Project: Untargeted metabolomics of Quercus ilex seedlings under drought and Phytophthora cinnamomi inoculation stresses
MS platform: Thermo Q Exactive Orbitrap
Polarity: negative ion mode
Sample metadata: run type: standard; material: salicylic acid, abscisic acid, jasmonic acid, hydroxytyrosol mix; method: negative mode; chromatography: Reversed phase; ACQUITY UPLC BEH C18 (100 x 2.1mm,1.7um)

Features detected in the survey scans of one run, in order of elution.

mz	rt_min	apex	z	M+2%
98.9067	12.03	1.3e5	-	-
787.8446	12.03	1.2e5	-	-
713.8396	12.03	1.2e5	-	-
410.8469	12.03	1.0e5	-	-
735.8364	12.04	2.1e5	-	-
701.8429	12.04	2.0e5	-	-
128.9593	12.04	1.8e5	-	-
118.0296	12.04	1.5e5	-	-
306.8677	12.04	1.0e5	-	-
592.8363	12.04	1.0e5	-	-
113.0242	12.06	3.6e5	-	-
504.8638	12.06	2.1e5	-	-
702.8762	12.06	1.8e5	-	-
596.8530	12.06	1.5e5	-	-
712.8372	12.07	5.7e5	-	-
800.8154	12.07	1.7e5	-	-
112.9591	12.07	1.6e5	-	-
758.7855	12.07	1.5e5	-	-
145.9414	12.07	1.3e5	-	-
706.8205	12.07	1.2e5	-	-
275.9544	12.07	1.2e5	-	-
749.8111	12.07	1.1e5	-	-
113.5551	12.08	6.3e5	-	-
112.9718	12.08	2.9e5	-	-
588.7948	12.08	1.4e5	-	-
573.8256	12.08	1.4e5	-	-
467.8350	12.08	1.1e5	-	-
420.8390	12.08	1.0e5	-	-
338.8927	12.10	2.2e5	-	-
325.9058	12.10	2.1e5	-	-
113.0254	12.10	2.0e5	-	-
715.8171	12.10	1.8e5	-	-
382.9107	12.10	1.7e5	-	-
134.8944	12.10	1.2e5	-	-
532.8651	12.10	1.1e5	-	-
187.9415	12.11	1.1e5	-	-
473.3991	12.12	9.1e5	-	-
300.9190	12.12	5.4e5	-	-
587.3921	12.12	5.3e5	-	-
560.8853	12.12	2.4e5	-	-
606.8480	12.12	1.6e5	-	-
382.9248	12.12	1.5e5	-	-
679.8169	12.12	1.3e5	-	-
922.8166	12.14	2.4e5	-	-
657.8874	12.14	2.1e5	-	-
628.8726	12.14	2.0e5	-	-
444.8920	12.14	1.2e5	-	-
448.8378	12.14	1.0e5	-	-
510.8290	12.14	8.6e4	-	-
112.4201	12.15	6.5e5	-	-
174.9632	12.15	1.5e5	-	-
725.8746	12.15	1.4e5	-	-
928.8331	12.15	1.4e5	-	-
766.8217	12.15	1.3e5	-	-
179.0139	12.15	1.0e5	-	-
450.8982	12.16	1.1e5	-	-
538.8592	12.18	2.0e5	-	-
179.0347	12.18	1.5e5	-	-
266.8819	12.18	1.4e5	-	-
436.8933	12.19	3.3e5	-	-
430.8761	12.19	9.7e4	-	-
138.0194	12.21	1.8e5	-	-
664.8404	12.21	1.5e5	-	-
595.8664	12.21	1.1e5	-	-
134.8944	12.21	1.1e5	-	-
175.9094	12.21	1.0e5	-	-
507.8747	12.22	1.7e5	-	-
152.9779	12.22	1.4e5	-	-
660.8235	12.22	1.2e5	-	-
698.8345	12.23	2.0e5	-	-
274.8727	12.23	1.4e5	-	-
650.8393	12.23	1.2e5	-	-
616.8442	12.25	7.8e5	-	-
521.9126	12.25	4.6e5	-	-
510.8801	12.25	3.2e5	-	-
888.7427	12.25	1.7e5	-	-
749.8099	12.25	1.0e5	-	-
112.4205	12.26	4.6e5	-	-
248.9731	12.26	2.3e5	-	-
405.3038	12.26	1.9e5	-	-
174.9636	12.26	1.6e5	-	-
181.0715	12.26	1.4e5	-	-
1012.7345	12.26	1.2e5	-	-
172.9084	12.26	1.1e5	-	-
562.8308	12.27	1.7e5	-	-
613.8111	12.27	1.6e5	-	-
409.2623	12.27	1.3e5	-	-
172.9292	12.29	1.4e5	-	-
718.8002	12.29	1.4e5	-	-
131.0197	12.29	1.4e5	-	-
100.9299	12.29	1.0e5	-	-
470.8196	12.29	1.0e5	-	-
112.9468	12.30	3.0e5	-	-
113.0254	12.30	2.3e5	-	-
633.8560	12.30	1.8e5	-	-
112.9663	12.30	1.0e5	-	-
545.8487	12.31	3.3e5	-	-
599.8623	12.31	1.8e5	-	-
506.8577	12.31	1.7e5	-	-
568.8469	12.31	1.3e5	-	-
